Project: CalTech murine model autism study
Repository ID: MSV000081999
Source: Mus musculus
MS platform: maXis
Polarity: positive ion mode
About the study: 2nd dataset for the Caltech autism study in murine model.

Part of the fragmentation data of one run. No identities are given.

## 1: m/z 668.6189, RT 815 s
83.0872 8
117.0894 10
123.0789 10
200.1214 8
202.1213 8
206.0830 12
245.2223 8
262.2531 34
263.2548 17
280.2622 29
282.2768 11
298.2721 20
300.2873 8
614.5723 9
642.9821 9
647.4854 11
650.6102 60
651.6114 14
651.6295 13
665.4916 27
666.6504 8
668.6230 100

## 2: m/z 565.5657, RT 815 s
109.1009 8
262.2564 11
266.2838 33
267.2891 8
281.2957 8
282.2779 62
283.2800 20
284.2963 65
285.3002 19
299.3021 14
302.3022 11
309.3245 9
310.3112 51
311.3087 12
327.3354 10
528.5115 8
546.5234 100
547.5249 26
550.5226 12
552.5331 12
562.3218 9
565.5590 57

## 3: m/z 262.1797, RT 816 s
123.0445 7
136.0671 11
139.0936 7
147.0794 6
161.0979 11
163.0838 5
165.0688 5
175.1120 9
178.0548 7
189.0863 9
203.1431 6
221.1751 6
230.8748 6
262.1809 100

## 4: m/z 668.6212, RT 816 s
87.0458 8
159.1176 6
202.1261 14
245.2283 9
250.2473 7
262.2522 37
263.2367 8
264.2702 6
280.2632 34
281.2692 8
282.2818 9
298.2649 7
352.3639 6
368.3861 10
524.4740 12
643.5934 7
650.6075 31
651.6060 10
665.5022 15
666.5104 8
666.6434 8
668.6221 100

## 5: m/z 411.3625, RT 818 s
79.0541 2
81.0697 4
107.0802 2
110.1002 2
121.0992 3
125.1335 3
135.1185 5
137.1061 3
145.0704 2
151.0737 5
157.1019 2
175.1147 2
176.1167 3
213.1615 3
303.0941 2
340.3619 3
363.6635 3
391.2483 3
408.3779 2
409.3497 4
409.3803 5
411.3608 100

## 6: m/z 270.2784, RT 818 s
83.0868 13
156.1046 16
171.0993 8
197.0765 9
233.1528 6
247.0890 6
255.0629 5
268.2356 9
270.2818 100

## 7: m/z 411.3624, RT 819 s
81.0704 11
85.0950 4
97.0602 4
97.1015 8
107.0883 5
123.0374 4
132.1063 5
133.1008 8
135.1167 10
159.1156 9
163.1450 7
191.1783 4
205.1924 5
238.1217 4
253.1964 4
261.2715 10
303.2633 4
313.0970 5
400.0383 7
409.3427 8
409.3831 9
411.3619 100

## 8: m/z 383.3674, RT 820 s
81.0705 22
95.0732 12
97.0626 15
119.0864 12
120.0867 13
133.1072 18
135.1189 11
147.1158 30
161.1325 43
175.1515 16
176.1535 14
193.0807 12
203.1850 20
229.1911 13
233.1545 12
241.1107 12
267.1637 13
301.2836 22
381.1443 23
381.1965 12
381.2501 12
383.3698 100

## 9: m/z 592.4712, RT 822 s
135.1141 4
142.9366 3
173.1285 3
174.0942 5
177.0564 13
178.0621 3
202.1216 9
217.1464 7
230.1545 4
278.1157 3
308.1261 5
310.3088 11
548.4125 14
549.4059 4
563.4407 4
576.4431 19
577.4434 10
578.4456 4
589.4418 7
590.4646 20
590.5326 4
592.4703 100

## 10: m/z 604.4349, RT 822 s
137.1021 7
177.0512 8
267.0923 7
279.2316 10
280.2328 9
283.1211 6
294.1132 9
295.1177 10
307.2632 12
309.2755 6
321.2425 8
325.2740 8
339.3309 9
561.4137 25
562.4287 12
563.4303 7
576.4339 18
587.5016 16
588.4445 8
601.4874 10
602.4924 19
604.4365 100

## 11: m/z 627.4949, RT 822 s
87.0420 8
97.1025 4
156.1488 5
164.0752 7
178.1192 7
202.1252 5
206.1668 5
263.2371 5
285.2498 5
302.3020 5
347.2533 6
406.2305 5
409.3427 7
445.3090 5
611.4954 6
624.5128 9
624.6461 10
625.3342 9
625.3912 14
625.4816 26
625.6160 7
627.4949 100

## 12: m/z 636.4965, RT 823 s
264.2687 16
313.2760 9
322.1429 16
336.1581 39
337.1618 16
350.1734 21
392.2272 14
406.2408 9
434.2713 23
592.4905 9
606.4410 9
616.5283 12
618.4851 100
619.4831 52
620.5108 12
620.6265 9
621.4592 9
622.5361 10
633.4906 20
634.4489 31
634.4736 28
636.5024 79

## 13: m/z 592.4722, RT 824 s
174.0884 3
202.1213 7
217.1428 4
241.1800 3
308.1303 3
309.3230 2
310.3092 4
328.3463 3
348.2523 3
433.2968 2
548.4081 8
549.4215 3
572.5407 3
574.4304 2
575.4277 5
576.4420 27
577.4410 9
589.3693 3
589.4473 6
590.4704 40
590.5439 4
592.4725 100

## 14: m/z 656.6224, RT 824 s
87.0439 19
123.1196 19
125.0936 27
138.1367 13
203.1270 27
251.0486 14
265.2471 28
265.2812 15
282.2824 56
294.1422 14
300.2898 14
319.2186 12
346.2496 17
356.2684 12
375.2906 18
620.6055 15
638.6019 75
639.6115 15
653.5067 36
653.6022 17
654.5079 34
656.6197 100

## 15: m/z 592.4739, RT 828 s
142.9383 2
188.1058 4
189.1109 1
202.1227 10
217.1472 6
230.1570 1
266.2864 1
284.2880 1
310.3076 2
546.4293 2
548.4149 7
549.4174 6
562.4200 2
563.4357 3
565.4636 1
572.5394 2
576.4412 32
577.4496 13
578.4427 3
589.4537 1
590.4690 7
592.4712 100

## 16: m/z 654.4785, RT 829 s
81.0316 7
227.1405 10
306.1248 8
323.1494 7
362.1896 9
393.2865 7
418.2505 34
474.3138 35
475.3116 21
530.3806 26
531.3763 17
581.4393 8
586.4352 100
587.4387 33
602.4469 9
603.4581 20
610.4252 27
617.4745 14
651.4948 53
652.4560 12
652.4967 25
654.4833 19

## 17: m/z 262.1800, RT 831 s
121.0472 5
122.0617 4
132.0945 5
148.0838 4
149.0629 5
159.0996 3
190.0943 2
206.1205 4
207.1007 4
220.8319 3
221.1548 3
233.8990 3
262.1815 100

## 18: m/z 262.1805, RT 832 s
131.1435 6
133.9655 6
149.0628 7
159.0788 5
164.1066 13
165.0884 7
189.0863 6
205.1589 8
206.1204 4
207.1078 7
222.0149 5
243.1360 5
245.1526 6
262.1815 100

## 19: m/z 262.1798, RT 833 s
148.0873 4
164.1101 7
179.1108 3
188.0719 4
190.9852 5
205.1265 6
206.1145 8
215.1451 6
215.8413 4
220.1616 4
227.1394 4
229.0805 5
233.8797 4
233.8974 11
238.8823 4
243.8844 6
244.8889 5
260.2303 6
262.1809 100

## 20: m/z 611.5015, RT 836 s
87.0435 3
115.0900 3
181.1243 2
194.0778 3
263.1649 5
268.3009 3
269.3028 2
282.2543 2
309.2756 2
310.2897 2
313.2711 2
351.2965 2
369.3088 2
397.3478 2
511.4047 2
528.5150 2
591.6271 2
608.4595 2
608.6351 2
609.3425 6
609.4836 11
611.4990 100

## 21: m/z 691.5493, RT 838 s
179.0680 4
215.1346 3
216.1324 3
217.1126 3
243.1571 3
247.1204 4
283.2832 3
353.2648 3
359.2659 4
391.2214 3
407.3101 3
415.2820 4
427.3063 3
574.5396 3
588.3802 3
688.5037 4
688.5510 11
689.4426 5
689.4763 7
689.5209 8
689.5801 6
691.5477 100

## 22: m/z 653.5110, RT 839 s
87.0456 4
179.1067 3
219.2103 3
247.1660 4
261.2194 4
264.2676 8
301.0025 3
307.2578 4
317.1949 3
346.2502 4
347.2548 4
375.2946 4
569.4977 3
580.4304 5
615.5327 8
616.5444 5
632.4929 3
635.2668 3
650.4786 8
650.5432 4
651.4950 15
653.5116 100

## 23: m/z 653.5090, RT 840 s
115.0742 3
147.1221 4
166.1309 4
247.1665 9
262.2488 3
264.2681 5
282.2737 4
317.2083 4
344.2284 4
346.2425 5
417.3807 4
457.0592 4
523.4340 3
615.5377 7
616.5367 8
621.3508 4
636.6191 4
638.0537 3
650.3464 3
650.4901 6
651.4952 12
653.5110 100

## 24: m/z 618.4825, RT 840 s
151.1175 4
163.1455 5
175.1083 7
202.1196 7
217.1453 8
291.2282 5
292.1291 5
334.1379 5
551.4202 4
571.5165 5
574.4185 5
575.4378 4
600.4375 4
601.4332 4
602.4553 22
603.4563 5
604.4769 4
615.5480 11
616.3416 4
616.4844 7
616.5251 6
618.4884 100

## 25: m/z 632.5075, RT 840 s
81.0710 27
109.0993 16
119.0829 14
121.1002 26
137.1340 14
176.7889 14
213.1611 16
232.1317 17
268.2659 15
268.3001 24
300.1579 13
307.2573 28
321.2479 18
417.3693 24
517.4229 34
521.4380 15
570.5040 18
615.5388 30
616.4646 18
629.5107 81
630.5259 48
632.4998 100

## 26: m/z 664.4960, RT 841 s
147.1202 14
149.1312 16
201.1649 15
202.1223 100
217.1429 17
310.3065 14
312.1617 16
383.1294 14
495.2684 29
523.4741 48
525.4821 18
551.3226 31
574.4170 13
576.4368 13
646.4828 37
647.4790 19
661.4597 14
661.5049 15
661.5438 19
662.4438 14
662.5162 15
664.4904 64

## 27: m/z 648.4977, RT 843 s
189.0892 8
200.1061 5
282.1095 6
296.1247 20
297.1310 6
321.1364 9
322.1405 10
334.1404 7
335.1522 6
336.1542 8
348.1572 8
349.1645 9
364.1913 31
365.1960 9
404.2279 6
428.3558 6
615.4659 24
616.4700 8
630.4920 100
631.4902 42
632.4688 42
633.4611 14

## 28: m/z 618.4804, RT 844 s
83.0824 4
151.0762 6
151.1131 4
161.0825 4
202.1229 10
307.2642 5
310.1361 4
324.1596 4
415.3501 4
560.4050 5
571.5016 4
573.4477 4
573.5347 4
575.4155 4
598.5515 4
599.5563 4
600.4422 4
602.4572 10
603.4511 5
615.5143 6
616.5350 7
618.4860 100

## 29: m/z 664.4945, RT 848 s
174.0889 10
202.1232 100
217.1471 17
312.1533 11
338.1771 11
350.1798 11
495.2596 10
523.4677 14
551.3283 16
574.4238 10
616.4732 13
618.4626 12
630.4912 22
646.4897 17
647.4800 9
648.4803 11
661.4692 10
661.5385 17
662.4289 10
662.4732 17
662.5201 28
664.4993 98

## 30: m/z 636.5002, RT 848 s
174.0962 6
175.0943 6
202.1215 6
216.1386 13
250.2559 9
266.1165 6
267.0182 6
268.3001 6
416.3515 14
417.3616 6
576.4476 7
590.4553 17
633.4079 8
633.5182 34
634.0031 6
634.3889 6
634.4090 7
634.4901 10
634.5206 14
634.5964 10
634.6560 9
636.4968 100
